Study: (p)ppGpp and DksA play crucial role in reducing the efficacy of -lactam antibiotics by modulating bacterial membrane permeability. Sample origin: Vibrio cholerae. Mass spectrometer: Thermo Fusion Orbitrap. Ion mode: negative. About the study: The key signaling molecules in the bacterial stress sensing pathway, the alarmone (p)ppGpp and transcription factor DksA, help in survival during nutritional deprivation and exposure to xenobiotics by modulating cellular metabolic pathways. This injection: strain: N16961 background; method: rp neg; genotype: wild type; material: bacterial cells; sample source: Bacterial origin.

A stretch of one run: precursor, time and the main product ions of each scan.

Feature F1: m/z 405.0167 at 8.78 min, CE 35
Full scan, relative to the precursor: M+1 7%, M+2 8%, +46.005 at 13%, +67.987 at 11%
{61.988, 15}
{193.007, 5}
{240.989, 100}
{254.986, 12}
{260.995, 74}
{281.001, 50}
{284.980, 5}
{301.008, 20}
{321.014, 7}
{324.992, 7}

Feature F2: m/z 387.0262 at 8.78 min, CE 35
{61.988, 24}
{182.897, 23}
{202.992, 30}
{216.989, 79}
{222.999, 100}
{236.995, 22}
{243.005, 68}
{254.986, 20}
{263.011, 54}
{282.981, 50}

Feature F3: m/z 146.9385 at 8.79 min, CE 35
{61.988, 100}

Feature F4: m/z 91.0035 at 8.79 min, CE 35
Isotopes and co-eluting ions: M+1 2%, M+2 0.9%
{52.747, 68}
{52.950, 74}
{53.584, 72}
{53.650, 100}
{54.374, 67}
{58.515, 74}
{60.570, 75}
{64.455, 69}
{66.454, 75}
{77.666, 60}

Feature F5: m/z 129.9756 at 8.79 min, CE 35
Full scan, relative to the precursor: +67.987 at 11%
{61.988, 100}

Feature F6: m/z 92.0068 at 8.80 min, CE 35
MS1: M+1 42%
{65.119, 92}
{69.443, 94}
{72.929, 93}
{76.080, 82}
{77.767, 100}

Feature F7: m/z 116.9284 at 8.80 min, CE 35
{55.251, 6}
{59.534, 5}
{73.029, 22}
{74.779, 5}
{80.179, 5}
{83.768, 6}
{99.925, 100}
{103.810, 6}
{113.156, 6}
{116.928, 77}

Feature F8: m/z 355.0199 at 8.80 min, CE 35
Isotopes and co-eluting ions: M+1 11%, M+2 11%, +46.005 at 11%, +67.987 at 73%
{92.995, 17}
{140.995, 17}
{154.992, 17}
{190.992, 49}
{204.989, 100}
{210.999, 89}
{220.984, 19}
{231.005, 77}
{251.011, 47}
{270.981, 32}

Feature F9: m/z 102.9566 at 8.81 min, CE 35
{56.695, 95}
{59.014, 100}
{69.268, 83}
{75.753, 73}

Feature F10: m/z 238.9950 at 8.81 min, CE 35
{92.995, 22}
{102.957, 100}
{104.995, 12}
{108.990, 15}
{132.990, 18}
{142.992, 17}
{154.992, 33}
{170.987, 14}
{198.983, 10}

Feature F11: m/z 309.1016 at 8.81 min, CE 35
{61.988, 15}
{80.965, 10}
{90.986, 22}
{104.953, 21}
{116.995, 7}
{154.992, 8}
{178.965, 8}
{204.989, 100}
{224.995, 37}
{245.001, 9}

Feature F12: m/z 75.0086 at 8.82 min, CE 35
{58.566, 22}
{64.344, 21}
{64.603, 22}
{70.154, 19}
{75.008, 100}

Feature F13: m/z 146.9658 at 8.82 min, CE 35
{61.988, 100}

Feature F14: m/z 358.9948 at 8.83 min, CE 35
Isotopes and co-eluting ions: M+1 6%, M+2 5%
{61.988, 4}
{92.995, 13}
{204.989, 6}
{232.984, 4}
{254.986, 100}
{274.992, 18}

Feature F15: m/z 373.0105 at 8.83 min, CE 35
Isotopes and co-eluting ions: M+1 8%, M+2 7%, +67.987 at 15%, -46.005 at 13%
{61.988, 9}
{174.956, 8}
{178.992, 10}
{198.999, 5}
{228.989, 100}
{242.986, 5}
{248.996, 84}
{269.002, 35}
{289.008, 9}
{312.993, 5}

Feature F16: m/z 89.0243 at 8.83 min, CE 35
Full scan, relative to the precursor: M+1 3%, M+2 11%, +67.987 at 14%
{61.318, 14}
{67.431, 11}
{67.689, 11}
{77.776, 12}
{82.775, 14}
{89.024, 100}

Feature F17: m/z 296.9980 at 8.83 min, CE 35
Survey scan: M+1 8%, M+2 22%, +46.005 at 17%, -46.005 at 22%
{68.995, 100}
{92.927, 31}
{92.995, 14}
{112.985, 94}
{118.992, 14}
{132.981, 11}
{144.991, 15}
{160.976, 16}
{183.012, 99}
{184.020, 20}

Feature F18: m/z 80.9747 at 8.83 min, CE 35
{52.129, 96}
{60.495, 94}
{60.724, 87}
{67.766, 87}
{72.108, 100}
{75.276, 91}
{76.990, 90}

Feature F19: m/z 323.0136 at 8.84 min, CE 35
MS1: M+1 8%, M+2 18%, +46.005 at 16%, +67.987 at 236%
{61.988, 53}
{119.947, 51}
{142.993, 13}
{154.992, 16}
{178.992, 59}
{192.989, 100}
{198.998, 60}
{216.989, 20}
{219.004, 37}
{282.981, 24}

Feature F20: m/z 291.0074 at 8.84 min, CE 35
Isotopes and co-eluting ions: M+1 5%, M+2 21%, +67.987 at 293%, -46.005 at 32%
{92.995, 10}
{116.995, 38}
{154.898, 10}
{162.080, 10}
{166.992, 59}
{168.085, 10}
{174.998, 12}
{180.989, 10}
{186.999, 100}
{207.005, 54}

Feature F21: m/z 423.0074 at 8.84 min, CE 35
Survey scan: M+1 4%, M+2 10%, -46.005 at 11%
{61.988, 9}
{92.995, 5}
{218.982, 5}
{228.990, 8}
{231.004, 5}
{248.996, 13}
{278.986, 100}
{298.992, 60}
{319.000, 25}
{339.006, 5}

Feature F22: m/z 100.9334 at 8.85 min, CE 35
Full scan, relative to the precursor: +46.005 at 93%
{58.359, 78}
{76.533, 94}
{80.181, 86}
{83.210, 83}
{87.686, 100}
{88.785, 86}

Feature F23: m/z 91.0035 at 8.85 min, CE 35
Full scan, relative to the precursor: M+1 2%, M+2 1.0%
{51.461, 100}
{54.018, 84}
{57.185, 92}
{58.632, 79}
{72.938, 100}
{76.603, 90}
{84.452, 95}
{84.678, 86}

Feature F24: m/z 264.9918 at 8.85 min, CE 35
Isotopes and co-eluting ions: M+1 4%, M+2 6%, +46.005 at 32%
{61.988, 34}
{68.995, 100}
{96.960, 14}
{112.985, 75}
{129.975, 4}
{130.992, 63}
{194.988, 16}
{208.925, 4}
{219.846, 11}

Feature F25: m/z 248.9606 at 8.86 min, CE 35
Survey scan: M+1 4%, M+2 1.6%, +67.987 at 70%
{92.919, 11}
{112.985, 100}
{130.992, 5}
{136.909, 9}

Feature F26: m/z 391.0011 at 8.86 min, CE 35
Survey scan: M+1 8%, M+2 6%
{61.988, 8}
{119.947, 9}
{216.989, 35}
{244.984, 4}
{266.986, 100}
{286.992, 36}
{306.998, 13}

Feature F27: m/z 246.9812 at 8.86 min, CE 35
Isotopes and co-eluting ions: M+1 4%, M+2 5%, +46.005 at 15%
{68.995, 12}
{92.995, 6}
{118.992, 7}
{130.992, 100}
{180.989, 17}
{233.065, 5}
{246.980, 14}

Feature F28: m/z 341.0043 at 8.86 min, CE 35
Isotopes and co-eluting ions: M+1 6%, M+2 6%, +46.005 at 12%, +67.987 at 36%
{61.988, 15}
{166.992, 7}
{214.994, 5}
{216.989, 100}
{232.984, 5}
{236.995, 70}
{256.988, 4}
{257.001, 20}
{260.979, 7}
{280.985, 6}

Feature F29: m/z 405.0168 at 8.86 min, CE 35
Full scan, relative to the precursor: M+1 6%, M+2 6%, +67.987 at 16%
{61.988, 21}
{156.930, 5}
{204.989, 5}
{240.989, 100}
{254.986, 20}
{260.995, 71}
{281.002, 61}
{294.093, 5}
{301.008, 20}
{320.977, 5}

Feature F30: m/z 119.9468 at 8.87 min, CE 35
{60.888, 4}
{61.988, 100}
{64.937, 5}
{93.036, 4}

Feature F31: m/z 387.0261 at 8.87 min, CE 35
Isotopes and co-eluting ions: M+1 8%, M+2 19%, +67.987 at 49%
{61.988, 34}
{136.894, 19}
{202.993, 37}
{216.989, 65}
{222.999, 100}
{236.996, 26}
{243.005, 79}
{254.986, 27}
{263.011, 46}
{282.981, 58}

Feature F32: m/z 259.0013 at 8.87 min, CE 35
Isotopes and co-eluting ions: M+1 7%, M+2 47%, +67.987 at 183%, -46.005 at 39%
{58.959, 14}
{61.988, 13}
{68.995, 17}
{102.948, 100}
{146.938, 62}
{146.961, 10}
{154.992, 41}
{174.999, 22}
{193.241, 6}
{226.918, 6}

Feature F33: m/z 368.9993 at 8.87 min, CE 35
{136.932, 22}
{164.927, 76}
{174.956, 23}
{178.992, 39}
{205.008, 51}
{216.989, 82}
{225.014, 25}
{244.984, 92}
{264.990, 100}
{284.997, 31}

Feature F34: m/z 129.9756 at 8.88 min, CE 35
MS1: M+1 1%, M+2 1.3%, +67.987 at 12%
{61.988, 100}

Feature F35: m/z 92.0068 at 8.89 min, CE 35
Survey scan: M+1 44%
{51.780, 100}
{51.850, 80}
{60.846, 79}

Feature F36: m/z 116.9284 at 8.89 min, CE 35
{59.013, 6}
{73.029, 22}
{99.925, 100}
{116.928, 67}

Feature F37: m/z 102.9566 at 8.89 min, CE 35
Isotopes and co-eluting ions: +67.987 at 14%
{51.052, 82}
{51.876, 74}
{52.072, 67}
{59.832, 74}
{62.285, 82}
{66.401, 84}
{70.905, 83}
{93.393, 100}
{94.487, 92}

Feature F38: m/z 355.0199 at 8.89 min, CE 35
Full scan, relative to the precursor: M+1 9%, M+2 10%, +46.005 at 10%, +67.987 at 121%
{154.992, 27}
{190.992, 48}
{204.989, 100}
{210.998, 95}
{224.995, 18}
{231.005, 86}
{242.985, 18}
{251.011, 36}
{268.985, 18}
{270.981, 37}

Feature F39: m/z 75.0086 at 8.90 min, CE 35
{55.345, 35}
{56.582, 27}
{67.905, 31}
{75.008, 100}

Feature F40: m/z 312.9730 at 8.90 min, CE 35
{61.988, 36}
{68.995, 22}
{79.957, 21}
{119.946, 35}
{146.987, 100}
{183.011, 40}
{185.007, 30}
{268.983, 25}
{288.266, 24}
{292.983, 26}

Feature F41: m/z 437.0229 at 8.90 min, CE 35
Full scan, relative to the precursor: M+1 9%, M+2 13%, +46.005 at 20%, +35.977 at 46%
{61.988, 29}
{164.927, 46}
{174.956, 16}
{216.989, 20}
{252.989, 72}
{266.986, 44}
{272.996, 100}
{293.002, 70}
{313.009, 37}
{332.977, 12}

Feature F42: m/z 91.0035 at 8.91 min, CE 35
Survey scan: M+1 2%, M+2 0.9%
{63.624, 84}
{65.704, 87}
{69.621, 84}
{76.718, 100}
{81.792, 75}
{83.479, 88}

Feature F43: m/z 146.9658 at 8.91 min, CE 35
{61.988, 100}

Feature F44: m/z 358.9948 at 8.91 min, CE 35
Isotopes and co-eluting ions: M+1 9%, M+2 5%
{61.988, 6}
{92.996, 13}
{204.989, 8}
{232.984, 5}
{254.986, 100}
{274.992, 22}

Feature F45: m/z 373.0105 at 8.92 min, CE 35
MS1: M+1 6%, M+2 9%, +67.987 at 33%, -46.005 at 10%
{146.961, 6}
{174.956, 9}
{198.998, 6}
{228.989, 100}
{242.987, 20}
{248.995, 79}
{269.001, 47}
{272.980, 6}
{289.008, 10}
{292.986, 6}

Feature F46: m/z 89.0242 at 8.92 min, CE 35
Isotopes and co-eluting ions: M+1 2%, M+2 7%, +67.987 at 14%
{65.241, 17}
{65.602, 21}
{67.781, 17}
{89.024, 100}

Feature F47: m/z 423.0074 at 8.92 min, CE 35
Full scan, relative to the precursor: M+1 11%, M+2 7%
{61.988, 10}
{204.989, 4}
{228.989, 7}
{248.996, 13}
{256.984, 5}
{278.986, 100}
{298.992, 60}
{314.987, 5}
{318.999, 30}
{339.005, 9}

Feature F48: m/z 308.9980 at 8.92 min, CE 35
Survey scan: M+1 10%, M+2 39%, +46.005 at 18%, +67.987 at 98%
{104.954, 19}
{154.992, 7}
{204.989, 100}
{224.873, 4}
{224.995, 21}
{228.990, 4}
{245.001, 5}

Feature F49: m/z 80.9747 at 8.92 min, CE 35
{51.815, 82}
{55.082, 85}
{57.438, 97}
{59.030, 91}
{60.523, 85}
{63.174, 100}

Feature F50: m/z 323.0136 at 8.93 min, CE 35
{61.988, 44}
{119.947, 42}
{178.993, 45}
{192.989, 100}
{198.998, 42}
{216.989, 20}
{219.005, 26}
{254.986, 20}
{258.981, 26}
{282.981, 29}

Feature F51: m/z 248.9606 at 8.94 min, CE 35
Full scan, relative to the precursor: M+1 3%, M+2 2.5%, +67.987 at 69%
{92.920, 12}
{112.985, 100}
{136.909, 15}

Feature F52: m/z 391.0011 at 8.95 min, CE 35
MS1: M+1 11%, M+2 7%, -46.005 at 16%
{61.988, 7}
{119.947, 8}
{216.989, 26}
{244.984, 4}
{266.986, 100}
{286.992, 42}
{306.999, 14}

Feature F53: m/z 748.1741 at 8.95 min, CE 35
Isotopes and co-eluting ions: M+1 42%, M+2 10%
{134.024, 5}
{485.096, 6}
{620.127, 10}
{660.161, 5}
{664.151, 2}
{704.147, 57}
{705.150, 3}
{748.174, 100}

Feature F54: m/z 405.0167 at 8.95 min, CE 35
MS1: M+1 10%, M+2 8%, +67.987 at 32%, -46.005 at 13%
{61.988, 24}
{192.989, 6}
{204.989, 6}
{240.989, 100}
{254.986, 29}
{260.995, 71}
{281.002, 75}
{301.008, 30}
{320.978, 9}
{344.997, 7}

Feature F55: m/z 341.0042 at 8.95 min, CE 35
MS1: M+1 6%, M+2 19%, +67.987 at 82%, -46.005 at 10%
{61.988, 18}
{110.133, 6}
{166.992, 7}
{216.989, 100}
{232.984, 10}
{236.995, 77}
{252.990, 6}
{254.986, 9}
{257.002, 24}
{280.986, 6}

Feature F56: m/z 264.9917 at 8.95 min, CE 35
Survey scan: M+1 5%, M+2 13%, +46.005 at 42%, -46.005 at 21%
{61.988, 88}
{68.995, 100}
{96.960, 55}
{102.077, 10}
{110.972, 12}
{112.985, 69}
{129.975, 13}
{130.992, 38}
{219.845, 35}

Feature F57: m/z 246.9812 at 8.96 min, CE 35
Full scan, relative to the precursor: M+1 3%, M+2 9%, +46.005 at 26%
{58.086, 14}
{65.930, 16}
{81.962, 14}
{94.995, 17}
{101.982, 15}
{130.992, 100}
{178.992, 27}
{233.076, 15}
{246.981, 19}

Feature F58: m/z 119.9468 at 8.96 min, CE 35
{50.997, 6}
{61.988, 100}
{73.928, 6}
{114.129, 5}

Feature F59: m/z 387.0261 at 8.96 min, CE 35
{61.988, 29}
{202.992, 30}
{216.989, 100}
{222.999, 81}
{232.984, 22}
{243.005, 96}
{254.986, 36}
{263.011, 58}
{282.981, 87}
{302.988, 21}

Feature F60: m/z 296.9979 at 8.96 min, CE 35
{64.892, 6}
{68.996, 27}
{92.927, 19}
{92.995, 12}
{94.995, 29}
{112.985, 20}
{132.981, 9}
{160.976, 9}
{183.012, 100}
{184.019, 10}
